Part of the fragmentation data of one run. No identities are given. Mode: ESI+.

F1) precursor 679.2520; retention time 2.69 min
peak_mz	Relative intensity
337.1047	48
338.1050	8
365.1357	100
366.1418	23
367.1464	5

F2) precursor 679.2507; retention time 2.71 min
peak_mz	Relative intensity
337.1047	55
338.1100	10
365.1372	100
366.1384	21

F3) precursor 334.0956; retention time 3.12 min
peak_mz	Relative intensity
105.0346	23
149.0598	100
150.0615	7
197.0095	4
215.0235	4

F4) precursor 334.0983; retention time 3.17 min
peak_mz	Relative intensity
105.0344	26
106.0377	3
149.0597	100
150.0637	9
215.0266	4

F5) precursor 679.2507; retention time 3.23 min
peak_mz	Relative intensity
337.1063	48
338.1089	18
365.1357	100
366.1406	24
367.1438	5

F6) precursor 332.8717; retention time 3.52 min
peak_mz	Relative intensity
105.0351	22
123.1189	3
149.0600	100
150.0637	11
202.1068	6
215.0188	3
216.1258	3

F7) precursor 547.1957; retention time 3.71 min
peak_mz	Relative intensity
233.0791	15
337.1049	100
338.1081	21
339.1126	4

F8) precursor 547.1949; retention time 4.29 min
peak_mz	Relative intensity
233.0777	12
337.1037	100
338.1093	20
339.1107	4

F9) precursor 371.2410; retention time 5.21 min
peak_mz	Relative intensity
58.9636	10
197.0112	9
215.0218	5
329.1962	16
371.2426	100

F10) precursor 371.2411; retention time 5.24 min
peak_mz	Relative intensity
58.9626	8
197.0138	5
297.9898	6
329.1981	8
371.2403	100

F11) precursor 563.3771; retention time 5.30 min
peak_mz	Relative intensity
105.0699	4
132.0263	2
178.1244	3
195.0507	3
203.0246	2
204.0543	2
226.0656	9
228.0573	3
235.0732	2
240.0833	3
250.0691	8
267.0548	2
285.0672	2
286.0994	11
310.0948	3
346.1221	4
347.1306	2
365.0994	2
409.1697	3
442.0899	2
461.1510	3
563.3759	100

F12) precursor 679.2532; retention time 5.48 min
peak_mz	Relative intensity
337.1058	48
338.1074	7
365.1364	100
366.1428	22

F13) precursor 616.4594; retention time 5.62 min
peak_mz	Relative intensity
117.0927	18
175.1351	19
337.1012	15
353.9580	16
393.9688	28
407.0572	15
409.1587	16
413.9824	30
455.9907	22
475.9910	28
477.9881	50
540.0070	100
558.0184	67

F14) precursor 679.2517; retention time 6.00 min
peak_mz	Relative intensity
337.1066	47
338.1083	9
365.1364	100
366.1393	21
367.1443	3

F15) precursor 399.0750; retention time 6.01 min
peak_mz	Relative intensity
105.0348	20
149.0592	82
150.0625	11
160.9909	12
179.0019	31
197.0133	54
215.0235	100
216.0292	8
233.0294	5
249.0404	6
267.0529	17
285.0685	24
371.0817	22
389.0913	11
399.0742	28

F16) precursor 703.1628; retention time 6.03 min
peak_mz	Relative intensity
149.0626	5
215.0234	6
267.0501	6
285.0597	6
337.1030	5
371.0833	4
389.0475	18
390.0507	3
391.0475	7
391.0865	3
391.1520	6
393.1647	3
407.0570	100
408.0585	19
409.0558	32

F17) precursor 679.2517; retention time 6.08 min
peak_mz	Relative intensity
337.1057	50
338.1081	10
365.1366	100
366.1403	21

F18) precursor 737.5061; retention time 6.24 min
peak_mz	Relative intensity
337.1067	2
737.5013	100

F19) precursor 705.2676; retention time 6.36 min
peak_mz	Relative intensity
337.1070	23
365.1380	10
391.1529	100
392.0870	4
392.1569	32
393.1398	3
407.0553	14
409.0580	6

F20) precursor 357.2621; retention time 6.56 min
peak_mz	Relative intensity
105.0351	15
163.0733	19
197.0142	6
355.2795	6
357.2636	100

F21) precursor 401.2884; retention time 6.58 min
peak_mz	Relative intensity
115.9627	4
133.9709	9
149.0603	11
179.0002	4
197.0107	11
215.0248	11
267.0591	4
296.2919	4
399.3063	10
401.2885	100

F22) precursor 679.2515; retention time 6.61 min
peak_mz	Relative intensity
337.1047	76
338.1102	17
339.1122	3
365.1367	100
366.1396	28

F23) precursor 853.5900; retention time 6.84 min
peak_mz	Relative intensity
853.4305	4
853.4867	5
853.5863	100

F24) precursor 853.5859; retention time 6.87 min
peak_mz	Relative intensity
337.1060	5
851.5207	5
853.5881	100

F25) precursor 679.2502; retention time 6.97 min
peak_mz	Relative intensity
337.1052	52
338.1056	13
365.0570	5
365.1383	100
366.1395	32
677.4152	13

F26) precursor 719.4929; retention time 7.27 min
peak_mz	Relative intensity
719.4932	100

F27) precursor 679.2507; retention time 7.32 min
peak_mz	Relative intensity
337.1049	44
338.1084	8
365.1360	100
366.1400	34
677.3147	6
677.4390	5

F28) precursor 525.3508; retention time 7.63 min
peak_mz	Relative intensity
337.1128	5
522.3466	6
522.8517	4
525.3529	100

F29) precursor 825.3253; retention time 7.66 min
peak_mz	Relative intensity
337.1064	15
511.2104	100
512.2143	35
513.2169	7

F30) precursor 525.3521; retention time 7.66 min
peak_mz	Relative intensity
522.3483	5
525.3506	100

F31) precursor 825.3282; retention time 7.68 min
peak_mz	Relative intensity
337.1053	15
511.2110	100
512.2143	30
513.2145	8

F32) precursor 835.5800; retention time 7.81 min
peak_mz	Relative intensity
337.1103	1
835.5776	100

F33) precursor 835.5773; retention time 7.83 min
peak_mz	Relative intensity
157.1248	1
337.1165	1
835.5760	100

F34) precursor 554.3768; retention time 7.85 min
peak_mz	Relative intensity
551.3633	8
554.3743	100

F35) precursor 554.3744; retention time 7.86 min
peak_mz	Relative intensity
117.0848	3
551.3651	3
551.8755	3
552.3547	5
554.3729	100

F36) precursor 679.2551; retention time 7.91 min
peak_mz	Relative intensity
337.1049	53
338.1144	11
365.1374	100
366.1386	19
367.1442	6
677.4818	29

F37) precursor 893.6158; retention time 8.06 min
peak_mz	Relative intensity
157.1237	1
893.6202	100

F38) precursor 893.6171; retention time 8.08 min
peak_mz	Relative intensity
157.1229	1
337.1055	1
893.6198	100

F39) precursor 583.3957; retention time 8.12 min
peak_mz	Relative intensity
337.1001	3
558.0159	3
580.3827	4
583.3942	100

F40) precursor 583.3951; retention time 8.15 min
peak_mz	Relative intensity
337.1130	3
558.0200	3
580.3850	2
583.3938	100

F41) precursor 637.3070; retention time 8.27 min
peak_mz	Relative intensity
147.1176	7
239.0469	4
337.0252	30
338.0299	3
393.0876	36
394.0905	6
469.1178	6
525.1826	32
526.1854	8
581.2448	100
582.2474	32
583.2522	6
637.3071	39

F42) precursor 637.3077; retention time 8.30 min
peak_mz	Relative intensity
147.1172	8
239.0473	4
337.0243	26
338.0286	4
393.0883	38
394.0898	7
469.1177	7
525.1816	33
526.1849	9
581.2445	100
582.2474	31
583.2491	6
637.3076	38

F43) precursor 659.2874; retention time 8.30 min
peak_mz	Relative intensity
337.0989	4
656.4331	2
659.2889	100

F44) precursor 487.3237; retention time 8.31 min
peak_mz	Relative intensity
487.3278	100

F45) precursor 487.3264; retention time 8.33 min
peak_mz	Relative intensity
484.8251	3
487.3270	100

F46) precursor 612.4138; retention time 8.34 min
peak_mz	Relative intensity
611.3946	2
612.3309	2
612.4149	100

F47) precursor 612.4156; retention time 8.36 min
peak_mz	Relative intensity
331.2129	2
337.1011	4
609.3973	2
612.4155	100

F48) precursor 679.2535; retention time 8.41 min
peak_mz	Relative intensity
337.1051	45
338.1086	7
365.1366	100
366.1414	24
367.1393	6

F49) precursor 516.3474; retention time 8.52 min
peak_mz	Relative intensity
515.3477	3
515.3812	4
516.3469	100

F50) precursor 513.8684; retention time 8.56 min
peak_mz	Relative intensity
115.0788	78
495.3276	100

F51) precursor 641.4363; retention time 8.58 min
peak_mz	Relative intensity
117.0930	3
337.1077	2
641.4341	100

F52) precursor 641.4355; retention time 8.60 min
peak_mz	Relative intensity
175.1331	2
641.4339	100

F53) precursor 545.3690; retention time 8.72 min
peak_mz	Relative intensity
337.1064	4
545.3691	100

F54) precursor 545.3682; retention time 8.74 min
peak_mz	Relative intensity
157.1213	1
337.1049	2
524.3413	2
525.3461	1
545.3690	100

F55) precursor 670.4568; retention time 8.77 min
peak_mz	Relative intensity
175.1308	2
337.1131	1
667.4012	2
670.4570	100

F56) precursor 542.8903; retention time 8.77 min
peak_mz	Relative intensity
157.1233	78
337.1066	49
524.3462	100

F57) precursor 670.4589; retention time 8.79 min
peak_mz	Relative intensity
667.3982	3
668.4138	3
670.4566	100

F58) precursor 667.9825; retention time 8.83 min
peak_mz	Relative intensity
55.7973	88
117.0923	100

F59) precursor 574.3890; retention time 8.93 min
peak_mz	Relative intensity
157.1248	2
337.1080	2
502.6820	1
571.8837	1
574.3894	100

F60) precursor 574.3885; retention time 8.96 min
peak_mz	Relative intensity
157.1215	1
337.1085	2
553.3644	1
553.8600	1
572.0359	1
574.3885	100

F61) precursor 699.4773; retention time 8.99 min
peak_mz	Relative intensity
337.0995	2
699.4768	100

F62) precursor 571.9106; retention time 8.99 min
peak_mz	Relative intensity
157.1218	100
553.3710	55

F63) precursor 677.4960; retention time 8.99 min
peak_mz	Relative intensity
99.0833	3
115.0743	4
117.0915	9
175.1333	11
337.1062	47
338.1076	13
365.1367	100
366.1409	15

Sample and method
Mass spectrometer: maXis
Method: C18 RP-UPLC maXis Impact positive mode
Run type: blank
